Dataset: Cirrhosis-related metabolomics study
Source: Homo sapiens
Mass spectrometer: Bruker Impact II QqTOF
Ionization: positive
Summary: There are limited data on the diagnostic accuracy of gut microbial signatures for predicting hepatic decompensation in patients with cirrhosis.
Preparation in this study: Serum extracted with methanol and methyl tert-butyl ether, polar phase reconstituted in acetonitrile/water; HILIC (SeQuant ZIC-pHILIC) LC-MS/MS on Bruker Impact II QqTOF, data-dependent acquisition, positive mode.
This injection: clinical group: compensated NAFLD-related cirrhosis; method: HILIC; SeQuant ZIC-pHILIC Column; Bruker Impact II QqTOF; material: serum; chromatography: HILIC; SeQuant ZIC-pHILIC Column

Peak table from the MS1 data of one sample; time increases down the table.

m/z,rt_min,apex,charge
130.087,14.64,1.6e3,-
158.996,14.66,4.6e2,-
125.071,14.67,6.4e2,-
264.217,14.67,6.2e2,-
132.103,14.67,4.4e2,-
315.231,14.71,4.9e2,-
329.209,14.73,4.0e2,-
217.038,14.76,3.9e2,-
131.118,14.78,3.7e2,-
148.061,14.81,4.2e2,-
116.071,14.83,4.2e2,-
315.231,14.86,7.0e2,-
132.103,14.87,6.1e2,-
81.031,14.92,6.8e2,-
247.209,14.92,4.8e2,-
175.028,14.95,7.6e2,-
125.071,14.98,5.5e2,-
132.103,15.01,6.0e2,-
147.114,15.01,5.1e2,-
102.127,15.01,7.3e2,-
188.140,15.03,7.9e2,-
434.068,15.05,3.9e2,-
158.998,15.08,5.0e2,-
311.200,15.10,7.4e2,-
147.113,15.10,6.2e2,-
315.231,15.10,6.9e2,-
177.007,15.12,4.4e2,-
217.038,15.12,6.6e2,-
155.975,15.13,5.8e2,-
104.107,15.14,5.8e2,-
148.061,15.14,5.3e2,-
311.200,15.15,8.0e2,-
125.071,15.20,4.9e2,-
434.070,15.20,7.1e2,-
175.027,15.28,5.3e2,-
155.975,15.32,5.6e2,-
130.087,15.38,1.7e3,-
116.071,15.42,6.6e2,-
183.111,15.42,9.9e2,-
125.071,15.43,5.9e2,-
191.139,15.44,8.1e2,-
174.125,15.44,3.9e2,-
132.102,15.45,5.9e2,-
119.090,15.46,4.6e2,-
81.031,15.46,3.9e2,-
114.066,15.49,2.1e3,-
247.209,15.51,5.7e2,-
264.217,15.52,5.3e2,-
111.055,15.56,4.9e2,-
102.128,15.56,5.4e2,-
217.039,15.57,5.9e2,-
148.062,15.58,4.6e2,-
81.031,15.59,7.1e2,-
175.028,15.59,6.6e2,-
132.102,15.59,4.3e2,-
177.009,15.61,3.7e2,-
131.118,15.70,4.5e2,-
119.090,15.70,4.1e2,-
111.056,15.74,5.8e2,-
310.168,15.75,1.4e3,-
264.215,15.76,6.2e2,-
102.128,15.79,4.5e2,-
315.232,15.80,6.4e2,-
331.147,15.82,1.7e3,-
295.152,15.82,6.3e2,-
116.986,15.83,5.9e2,-
175.027,15.92,6.1e2,-
311.199,15.92,4.7e2,-
162.077,15.95,5.4e2,-
189.135,16.02,1.4e3,-
161.129,16.03,1.0e3,-
158.998,16.06,5.7e2,-
212.095,16.09,8.3e2,-
112.076,16.09,6.0e2,-
101.107,16.13,1.6e3,-
85.084,16.13,8.9e2,-
499.253,16.17,4.7e2,-
623.374,16.18,1.3e3,-
170.094,16.18,1.2e3,-
315.197,16.19,1.5e3,-
477.270,16.19,1.5e3,-
645.356,16.19,9.6e2,-
191.077,16.19,7.0e2,-
480.276,16.19,6.1e2,-
607.399,16.19,4.9e2,-
315.200,16.22,1.3e3,-
102.091,16.22,1.0e3,-
469.286,16.23,6.1e2,-
294.221,16.25,1.5e3,-
132.092,16.25,1.1e3,-
245.081,16.25,5.9e2,-
155.975,16.33,8.6e2,-
175.028,16.37,6.3e2,-
337.172,16.40,1.4e3,-
311.200,16.41,5.6e2,-
279.202,16.43,2.1e3,-
158.997,16.43,5.1e2,-
119.090,16.47,6.3e2,-
266.188,16.51,9.1e2,-
315.232,16.51,5.8e2,-
